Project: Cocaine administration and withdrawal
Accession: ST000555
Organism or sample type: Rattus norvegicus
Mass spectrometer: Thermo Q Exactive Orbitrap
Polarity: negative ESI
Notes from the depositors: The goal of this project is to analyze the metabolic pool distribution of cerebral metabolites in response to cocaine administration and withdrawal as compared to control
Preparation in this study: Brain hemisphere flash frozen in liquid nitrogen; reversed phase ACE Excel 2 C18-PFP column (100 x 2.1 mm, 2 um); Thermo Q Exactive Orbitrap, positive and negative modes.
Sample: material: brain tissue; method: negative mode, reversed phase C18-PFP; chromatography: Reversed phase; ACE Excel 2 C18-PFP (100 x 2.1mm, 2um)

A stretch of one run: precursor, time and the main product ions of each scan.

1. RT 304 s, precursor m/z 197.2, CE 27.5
dominant (over 70%) at m/z 197.1.
minor (10 to 30%) at m/z 179.2.
trace (up to 10%) at m/z 83.0,97.0,134.9,151.9,153.1,164.9,180.1,181.0.

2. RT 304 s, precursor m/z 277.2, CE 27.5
dominant (over 70%) at m/z 205.2,233.2.

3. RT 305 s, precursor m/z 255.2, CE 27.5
dominant (over 70%) at m/z 141.0.
major (30 to 70%) at m/z 237.2.
minor (10 to 30%) at m/z 112.9.
trace (up to 10%) at m/z 97.1,211.1,238.2,255.3.

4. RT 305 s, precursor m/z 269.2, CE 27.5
dominant (over 70%) at m/z 225.2,251.2.
major (30 to 70%) at m/z 139.0,141.1.
minor (10 to 30%) at m/z 127.1,155.1,157.1,226.1,250.5,252.2.

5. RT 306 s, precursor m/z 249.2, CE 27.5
dominant (over 70%) at m/z 205.2.
trace (up to 10%) at m/z 206.1.

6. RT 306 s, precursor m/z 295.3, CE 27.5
dominant (over 70%) at m/z 277.2.
minor (10 to 30%) at m/z 185.1,223.1,237.2,251.3,278.2.
trace (up to 10%) at m/z 189.0,209.0,224.2,252.3.

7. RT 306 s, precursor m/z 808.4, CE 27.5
dominant (over 70%) at m/z 687.6.
major (30 to 70%) at m/z 646.7,746.6.
minor (10 to 30%) at m/z 433.4,661.6,731.6.
trace (up to 10%) at m/z 686.9,745.1,772.9,792.0.

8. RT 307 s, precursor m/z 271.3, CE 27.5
dominant (over 70%) at m/z 253.2.
major (30 to 70%) at m/z 225.2.
minor (10 to 30%) at m/z 226.2,254.2.
trace (up to 10%) at m/z 113.1,127.1,141.0,171.0,252.2,269.1.

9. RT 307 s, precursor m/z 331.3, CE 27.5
dominant (over 70%) at m/z 313.3.
minor (10 to 30%) at m/z 314.3.
trace (up to 10%) at m/z 331.3.

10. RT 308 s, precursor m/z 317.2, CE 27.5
dominant (over 70%) at m/z 273.1.
trace (up to 10%) at m/z 229.2.

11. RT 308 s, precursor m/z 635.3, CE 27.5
dominant (over 70%) at m/z 407.2.
minor (10 to 30%) at m/z 408.3,481.3,543.3.
trace (up to 10%) at m/z 227.0,245.1,307.1,463.3,482.3,544.3.

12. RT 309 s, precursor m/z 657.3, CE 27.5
dominant (over 70%) at m/z 481.3.
major (30 to 70%) at m/z 245.0,329.0,565.3.
minor (10 to 30%) at m/z 253.2,482.4,566.2.
trace (up to 10%) at m/z 381.1,403.1,421.1.

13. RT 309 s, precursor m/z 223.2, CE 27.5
dominant (over 70%) at m/z 205.0.
minor (10 to 30%) at m/z 223.1.
trace (up to 10%) at m/z 178.1,179.3,187.1,203.2,206.1.

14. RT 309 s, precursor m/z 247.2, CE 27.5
dominant (over 70%) at m/z 203.1.
trace (up to 10%) at m/z 149.2,229.2.

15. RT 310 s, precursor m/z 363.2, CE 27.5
dominant (over 70%) at m/z 344.8.
major (30 to 70%) at m/z 319.3.
minor (10 to 30%) at m/z 166.8,173.1.
trace (up to 10%) at m/z 220.9,248.9,287.3,295.3,327.2,345.5.

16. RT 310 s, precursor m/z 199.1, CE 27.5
dominant (over 70%) at m/z 199.2.
trace (up to 10%) at m/z 181.2.

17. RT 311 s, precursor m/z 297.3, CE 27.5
dominant (over 70%) at m/z 185.0,279.2.
minor (10 to 30%) at m/z 169.0,280.3.
trace (up to 10%) at m/z 183.1,186.1,197.1,251.2,261.2.

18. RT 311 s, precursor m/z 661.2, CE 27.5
dominant (over 70%) at m/z 433.2.
minor (10 to 30%) at m/z 434.3,507.3,569.2.
trace (up to 10%) at m/z 245.2,279.3,307.0,381.1,489.3,508.4.

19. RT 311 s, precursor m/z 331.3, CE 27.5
dominant (over 70%) at m/z 313.3.
minor (10 to 30%) at m/z 314.3.
trace (up to 10%) at m/z 279.2,331.3.

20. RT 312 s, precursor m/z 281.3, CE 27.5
dominant (over 70%) at m/z 263.2,281.2.
major (30 to 70%) at m/z 237.2.
minor (10 to 30%) at m/z 206.7,246.6,247.3,262.0,264.2.
trace (up to 10%) at m/z 249.0,253.2.

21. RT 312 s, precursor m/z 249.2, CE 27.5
dominant (over 70%) at m/z 205.1.
minor (10 to 30%) at m/z 231.1.
trace (up to 10%) at m/z 151.1,229.0.

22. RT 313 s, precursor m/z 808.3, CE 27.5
dominant (over 70%) at m/z 646.7,687.5.
major (30 to 70%) at m/z 746.6.
minor (10 to 30%) at m/z 433.4,661.6,731.5,758.4.
trace (up to 10%) at m/z 365.4,598.8,745.9.

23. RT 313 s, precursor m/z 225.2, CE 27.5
dominant (over 70%) at m/z 225.2.
trace (up to 10%) at m/z 207.1,208.2.

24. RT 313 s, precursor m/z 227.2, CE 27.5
dominant (over 70%) at m/z 208.2,227.1.
trace (up to 10%) at m/z 83.0,183.0,209.3,212.0.

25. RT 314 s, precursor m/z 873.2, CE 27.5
dominant (over 70%) at m/z 724.6.
major (30 to 70%) at m/z 725.5,726.7,796.5.
minor (10 to 30%) at m/z 737.6,741.7,751.6,795.8,810.7,811.7.

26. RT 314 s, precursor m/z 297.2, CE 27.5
dominant (over 70%) at m/z 182.9,183.9,253.2.
major (30 to 70%) at m/z 297.2.
minor (10 to 30%) at m/z 139.1,155.2,254.2.
trace (up to 10%) at m/z 185.0,233.2,279.2.

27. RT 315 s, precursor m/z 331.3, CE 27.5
dominant (over 70%) at m/z 313.3.
minor (10 to 30%) at m/z 314.3.
trace (up to 10%) at m/z 331.3.

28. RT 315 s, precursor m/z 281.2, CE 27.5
dominant (over 70%) at m/z 263.2.
major (30 to 70%) at m/z 281.2.
minor (10 to 30%) at m/z 155.0,264.1.
trace (up to 10%) at m/z 97.3,195.0,237.1,249.2,251.3,262.2.

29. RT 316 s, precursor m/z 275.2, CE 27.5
dominant (over 70%) at m/z 231.2.
minor (10 to 30%) at m/z 177.0.
trace (up to 10%) at m/z 257.2.

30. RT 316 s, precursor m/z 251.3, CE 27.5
dominant (over 70%) at m/z 233.1.
minor (10 to 30%) at m/z 234.1.
trace (up to 10%) at m/z 206.2,231.1,251.2.

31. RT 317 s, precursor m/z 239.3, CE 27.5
dominant (over 70%) at m/z 239.1.
minor (10 to 30%) at m/z 221.1.
trace (up to 10%) at m/z 83.1,97.0,222.2,223.0.

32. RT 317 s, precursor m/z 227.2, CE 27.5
dominant (over 70%) at m/z 227.1.
trace (up to 10%) at m/z 125.1,209.1.

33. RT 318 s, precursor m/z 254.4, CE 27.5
dominant (over 70%) at m/z 254.4.
minor (10 to 30%) at m/z 233.4,234.3,235.3,238.2.
trace (up to 10%) at m/z 110.8,207.2,211.2,237.2,239.1.

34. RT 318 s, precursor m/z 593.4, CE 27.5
dominant (over 70%) at m/z 277.2,413.2.
major (30 to 70%) at m/z 241.0,315.0.
minor (10 to 30%) at m/z 278.3,414.3.
trace (up to 10%) at m/z 223.0,242.1,316.1.

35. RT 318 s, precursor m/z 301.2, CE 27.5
dominant (over 70%) at m/z 257.2.
trace (up to 10%) at m/z 203.2,283.2.

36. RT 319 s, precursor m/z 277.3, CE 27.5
dominant (over 70%) at m/z 233.3.
minor (10 to 30%) at m/z 259.1.
trace (up to 10%) at m/z 179.2,234.2,257.3,260.4,275.2.

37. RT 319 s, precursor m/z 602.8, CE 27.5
dominant (over 70%) at m/z 277.2,301.2.
major (30 to 70%) at m/z 257.3.
minor (10 to 30%) at m/z 278.3,302.3.
trace (up to 10%) at m/z 203.1,258.1,574.7,583.4.

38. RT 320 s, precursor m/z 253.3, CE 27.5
dominant (over 70%) at m/z 253.2.
minor (10 to 30%) at m/z 235.3.
trace (up to 10%) at m/z 95.1,96.9,141.1,217.2,233.2,236.3,238.1.

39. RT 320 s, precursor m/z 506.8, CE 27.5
dominant (over 70%) at m/z 279.3.
minor (10 to 30%) at m/z 365.2,389.3,463.3,477.8.
trace (up to 10%) at m/z 274.3,361.1,379.5,488.3,489.3.

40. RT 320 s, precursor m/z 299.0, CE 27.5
dominant (over 70%) at m/z 253.3.
major (30 to 70%) at m/z 281.3.
minor (10 to 30%) at m/z 254.4,280.3,282.1,283.1.
trace (up to 10%) at m/z 182.9,255.3,263.2,297.3.

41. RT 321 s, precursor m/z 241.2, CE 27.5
dominant (over 70%) at m/z 241.2.
trace (up to 10%) at m/z 223.1,224.2.

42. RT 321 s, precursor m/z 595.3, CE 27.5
dominant (over 70%) at m/z 279.3.
major (30 to 70%) at m/z 240.9,315.1,415.2.
minor (10 to 30%) at m/z 280.4,416.3.
trace (up to 10%) at m/z 223.0,316.1,333.2.

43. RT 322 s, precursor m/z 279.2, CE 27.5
dominant (over 70%) at m/z 261.2.
minor (10 to 30%) at m/z 262.3.
trace (up to 10%) at m/z 259.2,279.4.

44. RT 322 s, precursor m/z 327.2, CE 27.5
dominant (over 70%) at m/z 283.2.
trace (up to 10%) at m/z 191.2,229.2.

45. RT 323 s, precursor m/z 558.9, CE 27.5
dominant (over 70%) at m/z 427.3.
minor (10 to 30%) at m/z 428.4.

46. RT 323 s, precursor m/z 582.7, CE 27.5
dominant (over 70%) at m/z 279.2.
minor (10 to 30%) at m/z 280.3.

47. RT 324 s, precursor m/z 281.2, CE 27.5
dominant (over 70%) at m/z 262.3.
trace (up to 10%) at m/z 234.1,244.4,260.0,263.3.

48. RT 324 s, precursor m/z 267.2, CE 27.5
dominant (over 70%) at m/z 249.3,267.3.
trace (up to 10%) at m/z 83.0,183.2,247.3,252.0.

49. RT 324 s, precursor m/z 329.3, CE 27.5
dominant (over 70%) at m/z 285.3.
minor (10 to 30%) at m/z 286.3.
trace (up to 10%) at m/z 231.2,251.2,311.3.

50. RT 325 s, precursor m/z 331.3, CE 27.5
dominant (over 70%) at m/z 286.2,313.4.
minor (10 to 30%) at m/z 287.3,314.4.
trace (up to 10%) at m/z 231.1,232.3,252.2,285.2,312.5,331.3.

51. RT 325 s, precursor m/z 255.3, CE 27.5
dominant (over 70%) at m/z 255.3.
minor (10 to 30%) at m/z 237.2.
trace (up to 10%) at m/z 238.3.

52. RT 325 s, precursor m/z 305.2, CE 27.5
dominant (over 70%) at m/z 261.3.
major (30 to 70%) at m/z 287.3.
trace (up to 10%) at m/z 205.1,207.2,219.3,260.3,262.3,285.4,288.3,303.3.

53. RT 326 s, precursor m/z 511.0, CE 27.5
dominant (over 70%) at m/z 282.4,283.3.
major (30 to 70%) at m/z 227.1,255.2,423.2,493.3,496.3.
minor (10 to 30%) at m/z 271.0,424.3,491.4.

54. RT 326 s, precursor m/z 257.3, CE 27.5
dominant (over 70%) at m/z 238.2,257.3.
trace (up to 10%) at m/z 236.1,237.0.

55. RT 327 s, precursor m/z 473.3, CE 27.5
dominant (over 70%) at m/z 205.1,457.3,473.3.
major (30 to 70%) at m/z 458.3.
minor (10 to 30%) at m/z 267.1,443.2,459.4.
trace (up to 10%) at m/z 206.1,416.4,444.3.

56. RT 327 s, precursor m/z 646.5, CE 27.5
dominant (over 70%) at m/z 390.4,616.6.
major (30 to 70%) at m/z 364.5,365.4,614.6.
minor (10 to 30%) at m/z 391.5,406.5,615.7,617.6,627.6.

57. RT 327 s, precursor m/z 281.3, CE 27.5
dominant (over 70%) at m/z 263.3,281.2.
minor (10 to 30%) at m/z 264.3.
trace (up to 10%) at m/z 246.3.

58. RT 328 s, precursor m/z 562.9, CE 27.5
dominant (over 70%) at m/z 428.3,429.4.
major (30 to 70%) at m/z 365.2,430.5.
minor (10 to 30%) at m/z 297.4,427.5,493.5,518.6,520.6,545.6.

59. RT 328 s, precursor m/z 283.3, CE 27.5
dominant (over 70%) at m/z 264.2.
trace (up to 10%) at m/z 138.0,142.3,262.3,283.2.

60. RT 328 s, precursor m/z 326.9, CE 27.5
dominant (over 70%) at m/z 309.2.
minor (10 to 30%) at m/z 281.4,308.2.
trace (up to 10%) at m/z 183.1,184.0,291.2,295.3,310.3,311.3,327.2.
